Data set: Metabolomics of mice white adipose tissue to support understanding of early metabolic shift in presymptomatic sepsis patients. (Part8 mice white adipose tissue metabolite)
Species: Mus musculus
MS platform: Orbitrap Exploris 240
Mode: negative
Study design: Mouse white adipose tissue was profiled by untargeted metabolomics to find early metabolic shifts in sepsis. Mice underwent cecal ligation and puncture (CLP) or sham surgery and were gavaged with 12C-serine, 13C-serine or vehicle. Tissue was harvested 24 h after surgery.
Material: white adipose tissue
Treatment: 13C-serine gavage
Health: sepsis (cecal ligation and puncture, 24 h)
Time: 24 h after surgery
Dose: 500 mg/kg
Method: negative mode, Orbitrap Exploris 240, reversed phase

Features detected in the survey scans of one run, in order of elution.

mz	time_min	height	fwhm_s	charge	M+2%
349.829	0.05	8.2e4	8	-	-
157.899	0.07	8.6e4	8	-	-
351.828	0.07	5.7e4	6	-	-
257.819	0.07	3.6e4	7	-	-
466.758	0.07	3.1e4	6	-	-
169.925	0.09	1.2e5	9	-	-
122.894	0.09	5.8e4	10	-	-
159.897	0.09	4.6e4	8	-	-
328.894	0.09	3.3e4	8	-	-
195.811	0.09	2.9e4	7	-	-
91.912	0.10	9.3e4	12	-	-
222.950	0.10	4.4e4	15	-	-
242.888	0.10	4.2e4	8	-	-
197.808	0.10	2.9e4	8	-	-
123.878	0.11	6.3e4	8	-	-
218.868	0.11	2.8e4	12	-	-
252.916	0.13	7.0e4	8	-	-
91.004	0.13	5.7e4	61	-	-
131.952	0.13	5.0e4	12	-	-
93.909	0.13	3.6e4	15	-	-
646.687	0.13	2.8e4	15	-	-
324.835	0.16	3.5e4	11	-	-
191.932	0.16	3.5e4	11	-	-
494.790	0.17	1.3e5	11	1	46
232.931	0.17	8.5e4	22	-	-
159.887	0.17	8.5e4	18	-	-
184.957	0.17	7.8e4	15	-	-
229.937	0.17	3.3e4	21	-	-
148.943	0.17	3.3e4	8	-	-
476.777	0.17	3.2e4	8	-	-
478.818	0.17	2.8e4	11	-	-
146.923	0.18	1.6e5	61	-	-
143.935	0.18	1.4e5	46	-	-
349.868	0.18	1.1e5	9	-	-
274.859	0.18	9.2e4	55	-	-
611.718	0.18	8.7e4	9	-	-
362.875	0.18	8.5e4	54	-	-
188.942	0.18	5.7e4	14	-	-
654.720	0.18	4.9e4	8	-	-
525.809	0.18	4.7e4	8	-	-
538.747	0.18	3.8e4	13	-	-
509.798	0.18	3.8e4	14	-	-
492.794	0.18	3.4e4	36	-	-
233.931	0.19	1.4e5	61	-	-
104.929	0.19	4.4e4	18	-	-
309.857	0.19	4.3e4	13	-	-
321.872	0.19	4.3e4	13	-	-
500.785	0.19	4.0e4	11	-	-
87.925	0.19	3.7e4	62	-	-
539.788	0.19	3.5e4	5	-	-
533.774	0.19	3.1e4	19	-	-
148.919	0.20	7.0e4	25	-	-
498.785	0.20	6.2e4	23	-	-
205.936	0.20	6.2e4	6	-	-
316.870	0.20	4.7e4	8	-	-
420.790	0.20	3.9e4	11	-	-
209.927	0.20	3.9e4	19	-	-
169.945	0.20	3.7e4	34	-	-
308.864	0.21	1.7e5	13	-	-
100.905	0.21	1.5e5	10	-	-
144.943	0.21	1.5e5	17	-	-
172.868	0.21	1.2e5	57	-	-
482.790	0.21	1.1e5	12	1	51
102.934	0.21	1.1e5	58	-	-
328.827	0.21	9.6e4	9	-	-
554.719	0.21	9.6e4	9	1	43
188.933	0.21	8.5e4	16	-	-
138.907	0.21	8.2e4	23	-	-
334.864	0.21	8.0e4	13	-	-
262.858	0.21	7.8e4	8	-	-
335.862	0.21	7.6e4	11	-	-
280.869	0.21	5.6e4	10	-	-
203.906	0.21	5.6e4	11	-	-
161.885	0.21	5.3e4	21	-	-
198.803	0.21	4.7e4	10	-	-
263.866	0.21	4.7e4	54	-	-
252.830	0.21	4.6e4	13	-	-
349.837	0.21	4.2e4	7	-	-
322.879	0.21	4.1e4	8	-	-
343.870	0.21	3.7e4	32	-	-
599.718	0.21	3.7e4	8	-	-
142.897	0.21	3.3e4	16	-	-
558.717	0.21	3.1e4	12	-	-
182.897	0.23	1.1e5	21	-	-
416.797	0.23	1.0e5	33	1	-
330.887	0.23	8.9e4	13	-	-
453.786	0.23	8.7e4	52	-	-
298.835	0.23	8.3e4	8	-	-
121.913	0.23	7.6e4	17	-	-
408.789	0.23	5.9e4	8	-	-
153.900	0.23	5.6e4	16	-	-
197.890	0.23	5.5e4	37	-	-
212.882	0.23	4.9e4	51	-	-
562.728	0.23	4.8e4	14	-	-
100.953	0.23	4.7e4	16	-	-
92.920	0.23	4.6e4	16	-	-
476.818	0.23	4.4e4	15	-	-
123.911	0.23	3.8e4	13	-	-
292.869	0.23	3.6e4	10	-	-
320.859	0.23	3.6e4	6	-	-
196.805	0.23	3.3e4	16	-	-
566.721	0.23	3.2e4	9	1	-
264.874	0.23	2.9e4	9	-	-
100.904	0.24	6.8e4	12	-	-
325.833	0.24	3.1e4	11	-	-
189.932	0.25	6.0e4	18	-	-
270.866	0.25	5.1e4	26	-	-
342.871	0.25	5.0e4	26	-	-
447.815	0.25	3.4e4	18	-	-
230.766	0.26	1.5e5	15	-	-
159.869	0.26	1.5e5	29	-	-
197.940	0.26	1.1e5	37	-	-
138.860	0.26	1.0e5	22	-	-
210.885	0.26	6.8e4	53	-	-
236.759	0.26	6.2e4	16	-	-
163.929	0.26	6.0e4	15	-	-
316.801	0.26	5.7e4	11	-	-
255.770	0.26	5.4e4	13	-	-
297.827	0.26	4.4e4	21	-	-
339.838	0.26	4.1e4	42	-	-
327.831	0.26	3.0e4	13	-	-
142.947	0.27	5.4e4	38	-	-
253.773	0.27	4.1e4	13	-	-
178.815	0.27	3.3e4	16	-	-
406.768	0.29	2.8e4	30	-	-
172.938	0.30	4.2e4	30	-	-
334.838	0.31	1.3e5	47	1	-
128.878	0.31	1.0e5	42	-	-
257.768	0.31	4.1e4	13	-	-
171.941	0.31	3.2e4	29	-	-
126.881	0.32	1.5e5	57	-	-
178.880	0.32	7.3e4	26	-	-
154.947	0.33	1.5e5	53	-	-
196.941	0.33	1.2e5	43	-	-
346.865	0.33	6.4e4	52	-	-
187.861	0.33	5.5e4	29	-	-
414.802	0.33	3.3e4	25	-	-
459.799	0.33	3.3e4	45	-	-
98.957	0.33	2.9e4	6	-	-
418.796	0.34	3.8e4	49	-	-
200.933	0.36	9.0e4	40	-	-
168.946	0.36	3.7e4	40	-	-
162.934	0.36	3.2e4	6	-	-
199.887	0.36	2.9e4	16	-	-
301.885	0.37	2.9e4	30	-	-
160.842	0.42	1.5e5	48	-	-
162.839	0.43	1.6e5	48	-	-
336.835	0.43	5.4e4	34	-	-
188.908	0.44	3.9e4	23	-	-
260.838	0.44	3.6e4	32	-	-
126.952	0.45	2.8e4	27	-	-
148.939	0.49	3.0e4	28	-	-
199.936	0.51	7.0e4	35	-	-
215.926	0.51	4.1e4	40	-	-
461.795	0.52	1.2e5	51	-	-
315.864	0.56	9.3e4	48	-	-
189.858	0.58	3.5e4	48	-	-
463.794	0.61	1.2e5	52	-	-
143.884	0.61	9.1e4	41	-	-
155.909	0.61	5.6e4	48	-	-
136.902	0.61	4.9e4	12	-	-
210.879	0.61	3.5e4	6	-	-
164.836	0.64	5.4e4	50	-	-
462.797	0.66	3.2e4	41	-	-
387.794	0.66	3.2e4	37	1	-
129.936	0.69	1.5e5	10	1	-
173.926	0.69	7.1e4	15	-	-
85.947	0.69	6.1e4	3	-	-
157.863	0.69	4.2e4	28	-	-
191.867	0.69	3.0e4	33	-	-
145.881	0.73	5.8e4	39	-	-
242.888	0.73	5.1e4	23	-	-
125.899	0.73	4.6e4	31	-	-
158.893	0.73	4.5e4	50	-	-
208.934	0.74	2.8e4	27	-	-
210.879	0.75	4.0e4	10	-	-
240.872	0.75	3.9e4	33	-	-
195.907	0.75	3.7e4	33	-	-
455.787	0.75	3.7e4	52	-	-
134.988	0.77	1.3e5	7	-	-
153.913	0.78	1.5e5	44	-	-
189.870	0.78	1.4e5	41	-	-
223.902	0.78	1.1e5	50	-	-
213.873	0.78	9.4e4	34	-	-
148.879	0.78	7.8e4	39	-	-
265.890	0.78	5.8e4	20	-	-
195.811	0.78	5.4e4	12	-	-
103.920	0.78	4.7e4	61	-	-
228.846	0.78	4.2e4	23	-	-
171.879	0.78	4.0e4	20	-	-
161.045	0.78	3.0e4	45	-	-
161.850	0.79	1.6e5	38	-	-
209.834	0.79	1.4e5	39	-	-
129.867	0.79	1.3e5	40	-	-
221.842	0.79	1.2e5	46	-	-
238.875	0.79	9.3e4	39	-	-
123.878	0.79	7.6e4	39	-	-
293.885	0.79	5.6e4	21	-	-
275.919	0.79	5.2e4	23	-	-
141.912	0.79	4.9e4	24	-	-
